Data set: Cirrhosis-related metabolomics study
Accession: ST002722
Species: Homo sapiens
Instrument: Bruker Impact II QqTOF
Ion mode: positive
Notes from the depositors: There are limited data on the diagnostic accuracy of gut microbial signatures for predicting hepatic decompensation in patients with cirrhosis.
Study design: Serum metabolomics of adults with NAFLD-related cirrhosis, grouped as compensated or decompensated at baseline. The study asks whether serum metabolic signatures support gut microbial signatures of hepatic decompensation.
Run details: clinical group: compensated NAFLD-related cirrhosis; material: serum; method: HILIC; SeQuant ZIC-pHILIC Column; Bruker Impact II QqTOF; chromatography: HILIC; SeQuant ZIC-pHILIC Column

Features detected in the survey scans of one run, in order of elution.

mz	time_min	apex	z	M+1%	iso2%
339.298	28.93	4.8e2	-	-	-
452.285	28.97	7.0e2	-	-	-
437.274	29.00	5.7e2	-	-	-
297.251	29.02	1.0e3	-	-	-
312.304	29.05	4.6e2	-	-	-
104.075	29.07	6.6e2	-	-	-
200.172	29.07	4.8e2	-	-	-
295.271	29.09	6.3e2	-	-	-
122.102	29.09	5.1e2	-	-	-
329.217	29.09	3.9e2	-	-	-
227.207	29.11	7.7e2	-	-	-
300.260	29.12	4.8e2	-	-	-
283.270	29.15	1.6e3	-	-	-
227.171	29.15	7.0e2	-	-	-
267.239	29.16	5.8e2	-	-	-
328.293	29.17	8.3e2	-	-	-
199.175	29.17	6.3e2	-	-	-
250.185	29.18	6.5e2	-	-	-
128.076	29.18	4.7e2	-	-	-
199.102	29.19	6.1e2	-	-	-
419.324	29.19	3.4e2	-	-	-
313.151	29.20	8.5e2	-	-	-
312.306	29.21	6.0e2	-	-	-
268.021	29.21	5.0e2	-	-	-
298.288	29.22	4.4e2	-	-	-
241.187	29.23	7.1e2	-	-	-
496.346	29.23	6.8e2	-	-	-
284.274	29.23	5.7e2	-	-	-
300.297	29.23	4.5e2	-	-	-
342.310	29.26	5.4e2	-	-	-
199.177	29.26	4.6e2	-	-	-
428.285	29.27	7.9e2	-	-	-
227.173	29.27	6.2e2	-	-	-
104.075	29.27	6.0e2	-	-	-
309.288	29.27	5.2e2	-	-	-
433.246	29.30	6.5e2	-	-	-
297.247	29.31	1.2e3	-	-	-
122.102	29.31	6.5e2	-	-	-
663.462	29.31	6.3e2	-	-	-
300.261	29.36	6.1e2	-	-	-
163.140	29.36	3.9e2	-	-	-
339.295	29.37	5.0e2	-	-	-
185.123	29.37	4.7e2	-	-	-
342.307	29.40	4.3e2	-	-	-
272.976	29.42	2.1e3	-	-	-
103.117	29.42	7.7e2	-	-	-
298.289	29.42	7.4e2	-	-	-
664.470	29.44	4.8e2	-	-	-
342.310	29.45	6.0e2	-	-	-
216.130	29.46	6.1e2	-	-	-
663.466	29.47	7.2e2	-	-	-
295.234	29.47	5.1e2	-	-	-
237.192	29.47	4.2e2	-	-	-
199.175	29.49	5.5e2	-	-	-
313.284	29.49	3.7e2	-	-	-
200.171	29.52	5.2e2	-	-	-
437.278	29.52	4.6e2	-	-	-
211.176	29.54	8.2e2	-	-	-
353.348	29.54	6.6e2	-	-	-
309.287	29.54	6.2e2	-	-	-
452.290	29.54	6.1e2	-	-	-
111.060	29.54	5.6e2	-	-	-
758.579	29.54	6.8e2	-	-	-
155.113	29.54	5.2e2	-	-	-
255.239	29.56	1.2e3	-	-	-
314.277	29.59	8.8e2	-	-	-
325.281	29.59	8.4e2	-	-	-
241.222	29.61	8.6e2	-	-	-
171.108	29.61	6.1e2	-	-	-
199.140	29.62	4.8e2	-	-	-
225.191	29.62	4.6e2	-	-	-
297.250	29.62	1.3e3	-	-	-
111.060	29.62	6.7e2	-	-	-
205.093	29.63	7.5e2	-	-	-
227.171	29.63	7.1e2	-	-	-
107.971	29.63	5.2e2	-	-	-
239.207	29.63	4.6e2	-	-	-
272.228	29.64	5.8e2	-	-	-
420.340	29.64	4.6e2	-	-	-
195.126	29.65	5.2e2	-	-	-
522.958	29.66	8.0e2	-	-	-
416.225	29.66	5.7e2	-	-	-
294.958	29.67	9.3e2	-	-	-
79.079	29.67	8.6e2	-	-	-
286.245	29.67	7.4e2	-	-	-
433.248	29.67	6.9e2	-	-	-
185.123	29.71	5.6e2	-	-	-
452.286	29.72	5.9e2	-	-	-
265.224	29.74	6.2e2	-	-	-
172.140	29.75	7.1e2	-	-	-
353.350	29.75	6.8e2	-	-	-
136.067	29.75	5.5e2	-	-	-
368.075	29.78	4.5e2	-	-	-
121.127	29.79	1.0e3	-	-	-
314.312	29.79	6.9e2	-	-	-
225.192	29.79	5.1e2	-	-	-
295.233	29.80	5.1e2	-	-	-
758.577	29.80	4.3e2	-	-	-
328.328	29.81	7.5e2	-	-	-
433.242	29.81	6.6e2	-	-	-
244.197	29.81	5.7e2	-	-	-
328.293	29.83	6.9e2	-	-	-
281.254	29.83	6.4e2	-	-	-
286.246	29.84	7.8e2	-	-	-
411.259	29.84	6.0e2	-	-	-
758.584	29.85	5.5e2	-	-	-
251.207	29.86	6.2e2	-	-	-
339.297	29.87	6.9e2	-	-	-
258.215	29.87	6.5e2	-	-	-
241.224	29.88	8.7e2	-	-	-
227.207	29.88	8.3e2	-	-	-
403.099	29.88	7.5e2	-	-	-
117.107	29.94	6.3e2	-	-	-
314.313	29.94	6.2e2	-	-	-
267.240	29.94	5.8e2	-	-	-
664.469	29.95	6.5e2	-	-	-
185.160	29.95	5.5e2	-	-	-
300.263	29.99	8.9e2	-	-	-
205.093	29.99	6.3e2	-	-	-
433.244	29.99	4.8e2	-	-	-
298.289	30.01	7.8e2	-	-	-
295.270	30.01	6.4e2	-	-	-
200.173	30.01	4.6e2	-	-	-
286.248	30.01	8.5e2	-	-	-
199.101	30.01	6.9e2	-	-	-
107.971	30.01	6.7e2	-	-	-
309.286	30.01	6.4e2	-	-	-
239.156	30.05	4.8e2	-	-	-
104.075	30.06	6.5e2	-	-	-
237.192	30.06	5.5e2	-	-	-
628.386	30.06	4.6e2	-	-	-
297.286	30.09	2.3e3	-	-	-
212.101	30.09	5.9e2	-	-	-
420.341	30.09	5.0e2	-	-	-
339.332	30.09	9.2e2	-	-	-
241.186	30.09	8.9e2	-	-	-
341.314	30.09	4.6e2	-	-	-
312.305	30.12	8.0e2	-	-	-
191.170	30.13	2.4e3	-	-	-
171.108	30.13	7.9e2	-	-	-
300.259	30.13	7.1e2	-	-	-
128.087	30.13	5.4e2	-	-	-
416.224	30.14	6.1e2	-	-	-
199.176	30.14	5.9e2	-	-	-
342.306	30.14	5.7e2	-	-	-
391.295	30.16	4.4e2	-	-	-
295.270	30.17	6.8e2	-	-	-
283.234	30.18	1.1e3	-	-	-
216.130	30.18	8.7e2	-	-	-
155.112	30.18	7.7e2	-	-	-
145.139	30.18	5.9e2	-	-	-
269.254	30.18	1.5e3	-	-	-
286.245	30.18	8.7e2	-	-	-
239.207	30.20	5.5e2	-	-	-
272.230	30.21	7.3e2	-	-	-
496.349	30.21	5.9e2	-	-	-
420.337	30.21	4.3e2	-	-	-
311.266	30.22	9.9e2	-	-	-
279.238	30.24	5.7e2	-	-	-
251.205	30.24	5.3e2	-	-	-
328.291	30.26	8.0e2	-	-	-
391.287	30.26	3.7e2	-	-	-
433.247	30.27	7.4e2	-	-	-
300.260	30.29	7.1e2	-	-	-
171.144	30.29	4.7e2	-	-	-
368.074	30.31	6.2e2	-	-	-
419.324	30.31	4.8e2	-	-	-
109.106	30.32	7.0e2	-	-	-
345.215	30.32	4.2e2	-	-	-
145.139	30.35	8.0e2	-	-	-
309.287	30.35	7.2e2	-	-	-
212.102	30.35	6.8e2	-	-	-
126.060	30.35	5.0e2	-	-	-
244.198	30.38	5.8e2	-	-	-
311.302	30.40	2.3e3	-	-	-
283.270	30.40	2.1e3	-	-	-
216.130	30.40	8.0e2	-	-	-
300.297	30.40	5.0e2	-	-	-
199.103	30.41	7.8e2	-	-	-
393.250	30.41	6.2e2	-	-	-
411.259	30.42	6.9e2	-	-	-
163.140	30.42	6.8e2	-	-	-
136.067	30.42	6.7e2	-	-	-
210.094	30.42	5.2e2	-	-	-
281.255	30.43	6.7e2	-	-	-
391.294	30.43	5.5e2	-	-	-
251.208	30.43	5.1e2	-	-	-
241.010	30.44	1.3e3	-	-	-
213.191	30.44	6.7e2	-	-	-
91.059	30.45	6.3e2	-	-	-
435.257	30.45	5.4e2	-	-	-
130.091	30.45	4.8e2	-	-	-
522.961	30.48	7.4e2	-	-	-
339.296	30.48	6.1e2	-	-	-
115.117	30.49	1.2e3	-	-	-
213.155	30.49	9.7e2	-	-	-
342.309	30.49	7.2e2	-	-	-
420.340	30.49	7.1e2	-	-	-
272.230	30.49	6.0e2	-	-	-
102.132	30.49	5.1e2	-	-	-
298.289	30.52	6.8e2	-	-	-
251.192	30.52	5.2e2	-	-	-
141.097	30.52	4.8e2	-	-	-
223.175	30.52	4.7e2	-	-	-
172.139	30.52	8.5e2	-	-	-
758.580	30.52	5.6e2	-	-	-
137.076	30.52	4.4e2	-	-	-
300.299	30.52	4.1e2	-	-	-
339.334	30.56	1.4e3	-	-	-
295.270	30.56	5.4e2	-	-	-
664.473	30.56	4.5e2	-	-	-
269.218	30.57	1.2e3	-	-	-
314.276	30.57	1.1e3	-	-	-
241.223	30.57	8.8e2	-	-	-
171.108	30.57	6.3e2	-	-	-
331.292	30.57	5.9e2	-	-	-
141.119	30.57	5.8e2	-	-	-
279.237	30.60	5.9e2	-	-	-
433.249	30.62	6.0e2	-	-	-
123.061	30.62	5.4e2	-	-	-
300.261	30.64	9.2e2	-	-	-
428.285	30.64	5.0e2	-	-	-
136.067	30.65	8.4e2	-	-	-
205.091	30.65	6.6e2	-	-	-
126.060	30.65	6.0e2	-	-	-
628.386	30.65	5.0e2	-	-	-
345.214	30.65	4.2e2	-	-	-
279.240	30.68	5.2e2	-	-	-
255.202	30.69	1.2e3	-	-	-
244.198	30.69	7.3e2	-	-	-
133.109	30.69	5.7e2	-	-	-
403.100	30.71	9.0e2	-	-	-
113.064	30.71	6.5e2	-	-	-
258.212	30.71	5.8e2	-	-	-
251.996	30.71	5.7e2	-	-	-
331.289	30.72	6.5e2	-	-	-
119.092	30.72	5.7e2	-	-	-
353.349	30.72	4.9e2	-	-	-
153.071	30.72	4.5e2	-	-	-
342.342	30.73	4.7e2	-	-	-
272.227	30.76	7.1e2	-	-	-
723.947	30.76	5.7e2	-	-	-
295.270	30.79	5.7e2	-	-	-
368.075	30.79	6.1e2	-	-	-
664.466	30.79	5.9e2	-	-	-
314.313	30.81	6.6e2	-	-	-
115.092	30.81	4.9e2	-	-	-
297.250	30.84	1.6e3	-	-	-
91.059	30.84	7.4e2	-	-	-
339.297	30.84	5.0e2	-	-	-
253.222	30.84	4.7e2	-	-	-
267.240	30.84	4.6e2	-	-	-
411.259	30.84	4.1e2	-	-	-
696.936	30.84	7.3e2	-	-	-
435.258	30.84	5.3e2	-	-	-
433.247	30.86	7.1e2	-	-	-
163.139	30.86	5.6e2	-	-	-
681.495	30.88	1.2e3	-	-	-
663.465	30.88	1.2e3	-	-	-
128.032	30.88	5.8e2	-	-	-
300.295	30.88	5.7e2	-	-	-
130.070	30.88	5.1e2	-	-	-
420.341	30.89	6.8e2	-	-	-
312.308	30.93	6.7e2	-	-	-
475.149	30.93	4.0e2	-	-	-
171.108	30.94	5.3e2	-	-	-
147.118	30.96	5.9e2	-	-	-
150.097	30.98	1.4e3	-	-	-
251.192	30.98	8.6e2	-	-	-
154.068	30.98	4.3e2	-	-	-
124.092	31.00	8.6e2	-	-	-
155.112	31.00	6.9e2	-	-	-
133.111	31.00	4.6e2	-	-	-
181.128	31.00	6.1e2	-	-	-
185.159	31.00	5.6e2	-	-	-
382.092	31.00	5.2e2	-	-	-
298.290	31.01	8.2e2	-	-	-
251.207	31.01	6.0e2	-	-	-
239.208	31.02	6.6e2	-	-	-
200.172	31.02	6.3e2	-	-	-
153.072	31.02	6.3e2	-	-	-
561.322	31.02	4.3e2	-	-	-
126.060	31.03	7.1e2	-	-	-
340.043	31.03	6.5e2	-	-	-
253.223	31.03	6.1e2	-	-	-
210.094	31.03	5.9e2	-	-	-
119.093	31.03	5.7e2	-	-	-
153.096	31.03	4.9e2	-	-	-
325.318	31.07	1.8e3	-	-	-
213.191	31.07	6.8e2	-	-	-
339.295	31.08	6.4e2	-	-	-
89.063	31.08	4.8e2	-	-	-
193.166	31.08	3.7e2	-	-	-
312.305	31.09	7.6e2	-	-	-
342.307	31.12	7.0e2	-	-	-
100.080	31.12	4.0e2	-	-	-
403.101	31.13	1.1e3	-	-	-
227.178	31.13	6.1e2	-	-	-
199.103	31.13	5.8e2	-	-	-
340.041	31.13	5.5e2	-	-	-
305.193	31.13	4.7e2	-	-	-
167.113	31.13	4.5e2	-	-	-
328.293	31.14	8.6e2	-	-	-
325.283	31.18	6.5e2	-	-	-
117.096	31.18	6.0e2	-	-	-
345.214	31.18	5.7e2	-	-	-
309.287	31.21	5.4e2	-	-	-
251.193	31.22	5.7e2	-	-	-
225.191	31.22	4.8e2	-	-	-
311.265	31.22	8.8e2	-	-	-
286.245	31.22	7.9e2	-	-	-
391.294	31.22	6.0e2	-	-	-
353.349	31.22	5.3e2	-	-	-
325.281	31.25	8.1e2	-	-	-
227.208	31.25	7.2e2	-	-	-
628.383	31.25	5.9e2	-	-	-
328.290	31.25	5.2e2	-	-	-
154.067	31.25	5.2e2	-	-	-
388.263	31.25	6.0e2	-	-	-
199.175	31.27	5.7e2	-	-	-
113.076	31.27	3.8e2	-	-	-
339.333	31.28	8.7e2	-	-	-
130.070	31.28	7.7e2	-	-	-
171.107	31.28	7.5e2	-	-	-
216.130	31.28	7.1e2	-	-	-
339.297	31.28	6.2e2	-	-	-
101.064	31.28	4.5e2	-	-	-
213.155	31.29	7.2e2	-	-	-
136.067	31.29	6.7e2	-	-	-
314.314	31.29	6.5e2	-	-	-
347.203	31.29	5.3e2	-	-	-
272.977	31.29	4.4e2	-	-	-
295.233	31.29	4.4e2	-	-	-
300.296	31.31	5.4e2	-	-	-
137.077	31.31	4.0e2	-	-	-
155.112	31.32	6.0e2	-	-	-
326.318	31.32	5.6e2	-	-	-
420.334	31.32	4.9e2	-	-	-
115.092	31.33	5.8e2	-	-	-
133.110	31.33	5.0e2	-	-	-
167.113	31.33	4.3e2	-	-	-
199.140	31.36	5.8e2	-	-	-
300.262	31.37	7.3e2	-	-	-
364.054	31.37	5.5e2	-	-	-
682.499	31.37	5.2e2	-	-	-
353.349	31.37	4.8e2	-	-	-
281.252	31.38	4.2e2	-	-	-
210.093	31.39	5.9e2	-	-	-
212.102	31.40	1.2e3	-	-	-
115.076	31.40	7.0e2	-	-	-
113.064	31.40	6.8e2	-	-	-
368.078	31.40	5.5e2	-	-	-
265.009	31.41	1.4e3	-	-	-
227.207	31.42	6.2e2	-	-	-
300.259	31.46	5.5e2	-	-	-
119.092	31.46	6.4e2	-	-	-
199.176	31.48	6.5e2	-	-	-
163.139	31.48	5.7e2	-	-	-
347.207	31.48	5.0e2	-	-	-
199.139	31.48	4.3e2	-	-	-
391.294	31.49	6.2e2	-	-	-
382.090	31.49	4.9e2	-	-	-
185.125	31.49	4.5e2	-	-	-
329.218	31.51	6.6e2	-	-	-
128.087	31.51	6.0e2	-	-	-
313.282	31.51	6.1e2	-	-	-
253.223	31.51	6.0e2	-	-	-
272.231	31.51	5.4e2	-	-	-
298.290	31.53	5.0e2	-	-	-
344.235	31.53	4.7e2	-	-	-
314.154	31.53	4.1e2	-	-	-
315.239	31.56	8.5e2	-	-	-
172.140	31.56	7.2e2	-	-	-
342.307	31.56	6.1e2	-	-	-
147.119	31.56	5.0e2	-	-	-
345.213	31.56	4.6e2	-	-	-
181.128	31.56	3.9e2	-	-	-
368.073	31.61	6.6e2	-	-	-
199.101	31.61	6.0e2	-	-	-
314.277	31.62	8.4e2	-	-	-
73.069	31.62	5.6e2	-	-	-
200.171	31.62	5.2e2	-	-	-
210.094	31.63	1.0e3	-	-	-
91.059	31.65	7.7e2	-	-	-
109.106	31.65	6.2e2	-	-	-
115.092	31.65	5.5e2	-	-	-
145.139	31.66	8.2e2	-	-	-
312.304	31.66	5.5e2	-	-	-
216.130	31.66	5.2e2	-	-	-
109.081	31.69	9.5e2	-	-	-
364.055	31.69	5.5e2	-	-	-
128.087	31.69	8.5e2	-	-	-
136.067	31.69	8.3e2	-	-	-
159.071	31.69	6.2e2	-	-	-
376.354	31.69	4.8e2	-	-	-
153.097	31.69	4.6e2	-	-	-
251.205	31.69	3.8e2	-	-	-
696.937	31.70	7.9e2	-	-	-
155.113	31.70	6.1e2	-	-	-
309.287	31.70	5.4e2	-	-	-
